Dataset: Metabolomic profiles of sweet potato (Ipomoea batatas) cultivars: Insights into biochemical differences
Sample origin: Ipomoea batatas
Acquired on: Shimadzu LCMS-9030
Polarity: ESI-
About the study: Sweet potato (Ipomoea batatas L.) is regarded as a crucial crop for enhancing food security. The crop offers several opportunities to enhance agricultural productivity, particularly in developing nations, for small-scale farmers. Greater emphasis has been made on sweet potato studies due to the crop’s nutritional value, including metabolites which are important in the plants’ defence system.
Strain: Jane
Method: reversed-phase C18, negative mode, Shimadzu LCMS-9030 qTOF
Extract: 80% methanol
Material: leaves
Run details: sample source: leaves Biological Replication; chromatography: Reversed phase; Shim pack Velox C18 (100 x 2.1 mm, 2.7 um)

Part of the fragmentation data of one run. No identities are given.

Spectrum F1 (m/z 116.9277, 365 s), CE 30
m_z = [100.9245]
ab = [100]

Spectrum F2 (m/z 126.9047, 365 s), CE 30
m_z = [126.9058]
ab = [100]

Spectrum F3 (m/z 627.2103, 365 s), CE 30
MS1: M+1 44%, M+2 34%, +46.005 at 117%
m_z = [551.1950,627.2072]
ab = [100,65]

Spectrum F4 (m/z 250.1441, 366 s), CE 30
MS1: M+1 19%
m_z = [250.1467,234.1150,235.1212]
ab = [100,28,16]

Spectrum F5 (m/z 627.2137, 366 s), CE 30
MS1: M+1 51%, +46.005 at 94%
m_z = [551.1952]
ab = [100]

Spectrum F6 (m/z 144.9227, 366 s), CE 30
m_z = [100.9330]
ab = [100]

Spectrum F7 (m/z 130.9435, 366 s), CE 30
m_z = [100.9334]
ab = [100]

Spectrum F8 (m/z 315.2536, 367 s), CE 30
m_z = [315.2560]
ab = [100]

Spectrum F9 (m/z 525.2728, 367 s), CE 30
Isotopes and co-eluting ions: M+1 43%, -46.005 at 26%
m_z = [197.0054,275.2012,494.8083]
ab = [100,79,36]

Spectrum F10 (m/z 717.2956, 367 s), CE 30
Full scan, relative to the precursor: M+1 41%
m_z = [555.2557,351.0724,503.8819]
ab = [100,81,27]

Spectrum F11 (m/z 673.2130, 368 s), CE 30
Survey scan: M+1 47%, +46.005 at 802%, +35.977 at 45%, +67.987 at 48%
m_z = [673.2139,627.2100]
ab = [100,97]

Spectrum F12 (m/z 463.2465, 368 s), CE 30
m_z = [431.2454,179.0344,135.0446,161.0250,134.0361,295.2281,175.0399,178.0257,162.0312,133.0294]
ab = [100,76,72,66,61,59,47,22,16,8]

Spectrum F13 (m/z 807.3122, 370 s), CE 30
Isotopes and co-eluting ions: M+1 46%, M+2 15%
m_z = [130.9439,100.9335]
ab = [100,61]

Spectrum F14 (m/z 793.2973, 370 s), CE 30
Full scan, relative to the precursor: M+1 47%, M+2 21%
m_z = [116.9279]
ab = [100]

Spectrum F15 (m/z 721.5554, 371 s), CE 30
m_z = [397.1357,277.2172,415.1466,235.0824,161.0448,125.0240,179.0560,305.0882,287.0768,113.0239,119.0343,253.0929,101.0238,143.0345]
ab = [100,57,45,12,5,5,5,4,4,4,4,4,3,3]

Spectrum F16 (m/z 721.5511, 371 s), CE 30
m_z = [397.1356,277.2174,415.1463,235.0824,179.0555,125.0238,101.0240,305.0876,119.0346,143.0350,161.0449,287.0777,253.0930,113.0244]
ab = [100,56,40,10,6,4,4,4,4,4,4,4,3,3]

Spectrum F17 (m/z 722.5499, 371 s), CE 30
m_z = [397.1354,398.1386,277.2177,278.2213,415.1458,416.1491,235.0823,179.0560,161.0455,125.0238,236.0867,305.0878,143.0342,113.0237]
ab = [100,74,48,44,38,32,15,8,7,7,6,6,5,5]

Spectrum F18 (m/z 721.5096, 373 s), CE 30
m_z = [397.1358,277.2175,415.1463,235.0823,179.0560,161.0451,125.0242,101.0240,119.0345,305.0877,113.0240,143.0345,287.0771,253.0933]
ab = [100,56,43,13,6,5,5,5,4,4,4,4,4,3]

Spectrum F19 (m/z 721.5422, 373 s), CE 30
m_z = [397.1357,277.2174,415.1463,235.0822,179.0561,125.0238,119.0348,161.0452,101.0241,113.0241,253.0933,305.0877,143.0347,287.0772]
ab = [100,58,41,13,5,5,5,5,4,4,4,4,4,4]

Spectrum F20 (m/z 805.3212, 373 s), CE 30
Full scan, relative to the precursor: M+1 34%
m_z = [128.9489,397.1344,130.9443,128.0337]
ab = [100,20,19,12]

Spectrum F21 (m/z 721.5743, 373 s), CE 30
m_z = [397.1357,277.2174,415.1462,235.0825,179.0558,125.0238,101.0243,161.0452,119.0347,287.0772,305.0880,143.0343,113.0239,253.0931]
ab = [100,55,39,12,5,5,5,4,4,4,4,4,3,3]

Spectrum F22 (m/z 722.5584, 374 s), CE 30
m_z = [397.1360,398.1393,278.2209,277.2171,415.1458,416.1497,235.0825,119.0348,179.0553,125.0240,161.0452,143.0341,236.0862,287.0787]
ab = [100,80,55,46,42,34,15,9,7,7,6,6,6,6]

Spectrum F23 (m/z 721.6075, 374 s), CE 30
m_z = [397.1357,277.2175,415.1463,235.0825,179.0557,161.0451,119.0343,101.0240,125.0236,143.0349,305.0879,113.0240,287.0780,253.0938]
ab = [100,59,44,13,6,5,5,4,4,4,4,4,4,3]

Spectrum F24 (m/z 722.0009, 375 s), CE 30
m_z = [397.1356,398.1389,277.2173,415.1461,278.2208,416.1499,235.0824,179.0558,236.0857,101.0240,125.0240,119.0344,161.0451,305.0887]
ab = [100,77,43,42,42,35,16,8,6,6,6,5,5,5]

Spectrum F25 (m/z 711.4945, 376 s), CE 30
m_z = [397.1359,277.2181,415.1464,675.3542,101.0236]
ab = [100,47,40,7,7]

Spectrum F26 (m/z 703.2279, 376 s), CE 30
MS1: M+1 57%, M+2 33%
m_z = [703.2262,657.2222,599.2175,567.2009,571.1862,659.2339,130.9428]
ab = [100,37,19,17,16,15,12]

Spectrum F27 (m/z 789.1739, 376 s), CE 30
m_z = [112.9851,130.9442,397.1353,100.9336,345.2057,116.9282,675.3574,697.3498]
ab = [100,34,19,12,8,3,3,2]

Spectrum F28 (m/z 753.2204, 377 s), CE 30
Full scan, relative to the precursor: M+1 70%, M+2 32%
m_z = [753.2162]
ab = [100]

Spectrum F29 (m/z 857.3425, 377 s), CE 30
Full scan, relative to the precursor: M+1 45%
m_z = [112.9851,180.9721,397.1376]
ab = [100,73,20]

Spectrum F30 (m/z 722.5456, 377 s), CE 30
m_z = [397.1354,398.1393,278.2210,277.2174,415.1465,416.1500,235.0822,179.0555,125.0239,101.0242,236.0857,161.0453,287.0770,397.2540]
ab = [100,82,52,44,42,29,17,9,7,7,6,6,5,5]

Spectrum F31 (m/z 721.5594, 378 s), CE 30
m_z = [397.1357,277.2176,415.1461,235.0824,179.0557,397.2642,161.0451,125.0239,305.0878,119.0347,101.0241,143.0346,253.0924,113.0241]
ab = [100,52,39,12,5,4,4,4,4,4,3,3,3,3]

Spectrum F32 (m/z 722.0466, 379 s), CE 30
m_z = [397.1357,398.1391,278.2206,277.2174,415.1458,416.1502,235.0826,161.0452,179.0558,125.0239,101.0238,236.0864,397.2593,305.0895]
ab = [100,75,44,37,36,31,13,7,7,7,6,6,5,5]

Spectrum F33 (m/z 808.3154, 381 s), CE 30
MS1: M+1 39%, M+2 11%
m_z = [130.9437,100.9330,131.9440,101.9338]
ab = [100,58,32,21]

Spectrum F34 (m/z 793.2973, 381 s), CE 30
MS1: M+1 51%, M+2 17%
m_z = [116.9280,116.9978]
ab = [100,3]

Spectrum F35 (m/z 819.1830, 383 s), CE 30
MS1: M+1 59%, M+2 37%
m_z = [130.9441,100.9332,569.1688,202.1711]
ab = [100,31,6,2]

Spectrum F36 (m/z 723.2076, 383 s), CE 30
m_z = [399.1413,398.1393,397.1359,277.2166,278.2206,417.1514,416.1499,279.2239,415.1478,235.0828,236.0857,723.2097,287.0775,125.0239]
ab = [100,70,68,52,40,39,28,23,20,13,10,8,7,7]

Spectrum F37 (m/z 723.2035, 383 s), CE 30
m_z = [399.1413,398.1395,397.1358,277.2169,278.2206,416.1494,417.1500,279.2236,415.1459,235.0823,723.2131,101.0239,180.0597,179.0571]
ab = [100,97,75,63,51,43,41,31,25,15,12,9,9,9]

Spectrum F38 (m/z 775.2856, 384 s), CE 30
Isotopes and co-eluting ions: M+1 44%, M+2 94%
m_z = [775.2824,729.2812,451.0570,739.2634,167.9524,697.4619]
ab = [100,53,32,23,19,18]

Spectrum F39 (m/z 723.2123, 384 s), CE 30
m_z = [398.1393,399.1412,397.1353,277.2171,278.2205,417.1512,416.1504,279.2244,415.1470,723.2072,235.0832,113.0238,161.0442,677.3704]
ab = [100,98,74,51,45,39,35,30,26,17,15,9,7,7]

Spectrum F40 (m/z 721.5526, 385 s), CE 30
m_z = [397.1358,277.2176,415.1462,235.0824,179.0559,161.0452,125.0238,101.0240,287.0774,119.0346,305.0880,113.0239,143.0347,397.2726]
ab = [100,52,40,12,6,5,5,4,4,4,4,4,3,3]

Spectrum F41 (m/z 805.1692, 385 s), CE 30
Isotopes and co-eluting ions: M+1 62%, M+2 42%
m_z = [116.9279,128.9474,130.9428]
ab = [100,27,14]

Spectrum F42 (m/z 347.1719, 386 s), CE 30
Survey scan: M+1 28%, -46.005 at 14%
m_z = [217.0736,301.1650,285.1358]
ab = [100,92,45]

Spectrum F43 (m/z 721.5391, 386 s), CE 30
m_z = [397.1357,277.2173,415.1462,235.0825,161.0455,179.0557,125.0240,143.0343,113.0238,101.0241,305.0874,119.0351,287.0774,253.0933]
ab = [100,51,40,13,5,4,4,4,4,4,4,3,3,2]

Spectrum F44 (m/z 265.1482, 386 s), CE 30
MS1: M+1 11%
m_z = [241.5758]
ab = [100]

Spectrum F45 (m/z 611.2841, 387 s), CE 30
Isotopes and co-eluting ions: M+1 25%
m_z = [441.0236]
ab = [100]

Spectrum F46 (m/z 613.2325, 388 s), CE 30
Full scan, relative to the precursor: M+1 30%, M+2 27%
m_z = [116.9285,387.1628,100.9332,435.1806,278.9836,435.1917]
ab = [100,47,38,34,28,28]

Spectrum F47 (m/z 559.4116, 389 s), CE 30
m_z = [277.2173,253.0927]
ab = [100,11]

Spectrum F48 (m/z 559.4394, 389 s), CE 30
m_z = [277.2175,253.0928]
ab = [100,11]

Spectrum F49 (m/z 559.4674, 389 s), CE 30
m_z = [277.2173,253.0930]
ab = [100,11]

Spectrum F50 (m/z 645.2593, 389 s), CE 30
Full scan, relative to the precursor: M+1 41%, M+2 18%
m_z = [130.9443,100.9330,577.2513]
ab = [100,98,7]

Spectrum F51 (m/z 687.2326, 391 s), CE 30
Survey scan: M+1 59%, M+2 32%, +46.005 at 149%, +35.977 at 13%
m_z = [555.1895,687.2334,641.2277,540.1645,554.1798,643.2483,543.9845,641.3271,497.1931]
ab = [100,46,41,37,19,13,7,7,6]

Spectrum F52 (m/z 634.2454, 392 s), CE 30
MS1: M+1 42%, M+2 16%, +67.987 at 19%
m_z = [116.9283]
ab = [100]

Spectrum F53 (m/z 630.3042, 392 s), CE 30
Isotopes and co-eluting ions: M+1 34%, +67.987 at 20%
m_z = [112.9855]
ab = [100]

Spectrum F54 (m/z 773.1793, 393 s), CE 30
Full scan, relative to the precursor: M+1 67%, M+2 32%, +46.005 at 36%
m_z = [130.9440,100.9330]
ab = [100,30]

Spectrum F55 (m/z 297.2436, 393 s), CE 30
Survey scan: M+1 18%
m_z = [183.0130,297.2469]
ab = [100,42]

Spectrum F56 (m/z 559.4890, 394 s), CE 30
m_z = [277.2174,253.0925,277.3315]
ab = [100,11,2]

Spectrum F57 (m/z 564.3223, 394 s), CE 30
m_z = [277.2180,278.2214,279.2255,504.3034,168.0425]
ab = [100,100,86,17,10]

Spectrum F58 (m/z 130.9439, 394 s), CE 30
m_z = [100.9327]
ab = [100]

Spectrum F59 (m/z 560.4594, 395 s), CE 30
m_z = [278.2210,277.2173,253.0931,254.0970,278.3128,277.3135]
ab = [100,58,13,5,4,2]

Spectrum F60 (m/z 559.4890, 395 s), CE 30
m_z = [277.2174,253.0930,277.3276]
ab = [100,10,4]

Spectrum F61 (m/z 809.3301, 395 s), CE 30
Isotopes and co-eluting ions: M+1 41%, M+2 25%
m_z = [130.9432,100.9334]
ab = [100,46]

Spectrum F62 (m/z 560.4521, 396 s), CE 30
m_z = [278.2206,277.2173,253.0932,254.0958]
ab = [100,58,11,6]

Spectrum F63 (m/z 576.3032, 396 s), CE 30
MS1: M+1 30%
m_z = [379.2878,103.0542]
ab = [100,51]

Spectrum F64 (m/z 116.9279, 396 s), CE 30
m_z = [100.9267]
ab = [100]

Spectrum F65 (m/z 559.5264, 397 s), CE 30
m_z = [277.2175,253.0926]
ab = [100,10]

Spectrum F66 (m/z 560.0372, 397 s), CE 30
m_z = [278.2209,277.2175,253.0932,254.0967,277.3139]
ab = [100,57,12,5,2]

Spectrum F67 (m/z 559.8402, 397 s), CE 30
m_z = [278.2208,277.2175,253.0932,254.0971,278.3327,277.3148]
ab = [100,72,15,7,3,3]

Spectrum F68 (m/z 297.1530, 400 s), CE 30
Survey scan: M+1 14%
m_z = [183.0117,297.1542]
ab = [100,26]

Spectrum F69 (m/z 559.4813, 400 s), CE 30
m_z = [277.2176,253.0930,277.3170]
ab = [100,11,3]

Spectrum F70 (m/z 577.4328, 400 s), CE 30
m_z = [225.0075,164.9861,299.0447,152.9861,277.2170,206.9967,243.0182,125.0244,148.9909,182.9968,577.4330,122.9752,134.9751,225.0935]
ab = [100,29,23,15,13,12,11,7,6,5,5,5,3,3]

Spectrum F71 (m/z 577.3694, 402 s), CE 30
m_z = [225.0074,164.9861,299.0443,277.2171,152.9859,206.9966,243.0177,148.9910,125.0239,182.9964,122.9755,134.9755]
ab = [100,27,22,13,12,11,10,8,7,6,5,4]

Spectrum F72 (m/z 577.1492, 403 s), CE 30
m_z = [225.0074,164.9860,299.0444,277.2176,152.9859,243.0176,206.9970,125.0241,148.9910,577.1425,182.9966,134.9748,122.9753]
ab = [100,25,23,13,12,10,10,8,7,7,5,4,4]

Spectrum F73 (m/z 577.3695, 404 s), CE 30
m_z = [225.0076,164.9860,299.0445,152.9859,206.9968,277.2171,243.0178,148.9907,125.0242,182.9968,134.9754,122.9753]
ab = [100,26,21,12,12,12,11,7,7,5,4,3]

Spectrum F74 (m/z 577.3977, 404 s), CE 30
m_z = [225.0075,164.9859,299.0442,152.9860,277.2174,206.9970,243.0184,148.9912,125.0240,182.9969,122.9754]
ab = [100,25,24,13,13,13,12,7,7,5,5]

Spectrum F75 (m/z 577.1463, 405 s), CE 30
m_z = [225.0076,164.9859,299.0443,277.2173,152.9861,206.9969,243.0183,125.0239,148.9911,182.9968,122.9755,134.9752]
ab = [100,24,22,13,13,10,9,7,7,5,4,4]

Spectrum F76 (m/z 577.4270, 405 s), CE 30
m_z = [225.0074,164.9861,299.0446,277.2176,152.9858,206.9967,243.0185,148.9914,125.0239,182.9964,134.9751,122.9750]
ab = [100,25,23,13,12,12,9,7,6,5,4,4]

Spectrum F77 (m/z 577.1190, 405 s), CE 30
m_z = [225.0076,164.9861,299.0444,277.2177,152.9859,243.0181,206.9967,125.0241,577.1137,148.9909,182.9967,134.9753,122.9755]
ab = [100,24,21,13,11,10,10,7,7,7,5,3,3]

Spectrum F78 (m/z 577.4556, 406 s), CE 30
m_z = [225.0075,164.9860,299.0447,152.9862,206.9964,277.2177,243.0182,125.0241,148.9912,182.9964,134.9752,122.9752]
ab = [100,28,22,13,12,12,9,9,8,6,5,4]

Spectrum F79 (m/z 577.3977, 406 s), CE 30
m_z = [225.0076,164.9860,299.0448,277.2177,152.9862,206.9970,243.0185,148.9911,125.0240,182.9965,134.9754,122.9754]
ab = [100,24,22,13,12,11,10,7,7,5,4,4]

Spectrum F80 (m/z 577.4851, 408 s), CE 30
m_z = [225.0076,164.9861,299.0444,277.2176,152.9861,206.9966,243.0187,148.9910,125.0241,182.9969,122.9759,134.9757,225.0925]
ab = [100,25,23,13,12,11,11,9,8,5,5,4,3]

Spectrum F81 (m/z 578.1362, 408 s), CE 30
m_z = [225.0075,226.0108,164.9861,299.0445,152.9864,278.2211,300.0469,206.9961,243.0179,125.0242,148.9910,277.2177,182.9974,165.9884]
ab = [100,37,29,24,16,14,12,11,11,10,9,6,6,5]

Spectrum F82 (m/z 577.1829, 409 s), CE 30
m_z = [225.0075,164.9859,299.0444,152.9859,277.2178,206.9968,243.0175,577.1807,148.9910,125.0240,182.9971,122.9752,134.9756]
ab = [100,24,21,13,12,10,10,8,7,6,6,4,4]

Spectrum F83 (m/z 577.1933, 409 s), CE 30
m_z = [225.0075,164.9861,299.0441,152.9860,277.2171,206.9971,243.0183,148.9913,125.0243,182.9964,577.1970,122.9751,134.9754]
ab = [100,25,22,12,12,11,10,8,7,6,5,4,4]

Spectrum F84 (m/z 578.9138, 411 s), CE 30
m_z = [227.0050,225.0075,226.0099,166.9820,301.0413,277.2176,300.0461,164.9854,154.9804,299.0464,208.9930,165.9885,125.0252,206.9963]
ab = [100,47,32,31,29,12,11,10,9,8,7,6,6,6]

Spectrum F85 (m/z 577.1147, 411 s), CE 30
m_z = [225.0075,164.9861,299.0444,206.9964,152.9862,277.2176,125.0239,148.9908,243.0177,122.9753,134.9748]
ab = [100,27,25,12,12,12,8,7,7,4,4]

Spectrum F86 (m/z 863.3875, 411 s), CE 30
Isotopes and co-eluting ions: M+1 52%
m_z = [701.3542,863.3886,173.0464,179.0347,483.3158,527.2978,335.0773,513.1061,233.2700,341.1340]
ab = [100,46,24,15,14,14,12,12,10,4]

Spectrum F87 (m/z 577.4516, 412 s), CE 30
m_z = [225.0075,164.9858,299.0445,277.2178,206.9969,152.9858,577.4445,148.9907,125.0239,134.9753,243.0181,122.9750]
ab = [100,29,25,12,11,11,10,8,8,5,4,4]

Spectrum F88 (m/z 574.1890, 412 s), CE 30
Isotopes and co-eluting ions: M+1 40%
m_z = [279.2348,483.1499,538.1670,464.1290,574.1869,100.9343]
ab = [100,71,45,40,38,19]

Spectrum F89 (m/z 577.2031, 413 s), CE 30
m_z = [225.0074,164.9861,299.0443,277.2177,206.9967,152.9860,148.9911,125.0238,134.9750]
ab = [100,27,27,11,11,10,10,8,4]

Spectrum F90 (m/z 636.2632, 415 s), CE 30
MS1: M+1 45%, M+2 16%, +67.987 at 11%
m_z = [116.9280,578.2627]
ab = [100,4]

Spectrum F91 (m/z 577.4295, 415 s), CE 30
m_z = [225.0075,164.9858,299.0443,152.9862,277.2162,148.9912,206.9963,125.0243,577.4328,134.9756]
ab = [100,27,24,12,11,9,9,9,8,5]
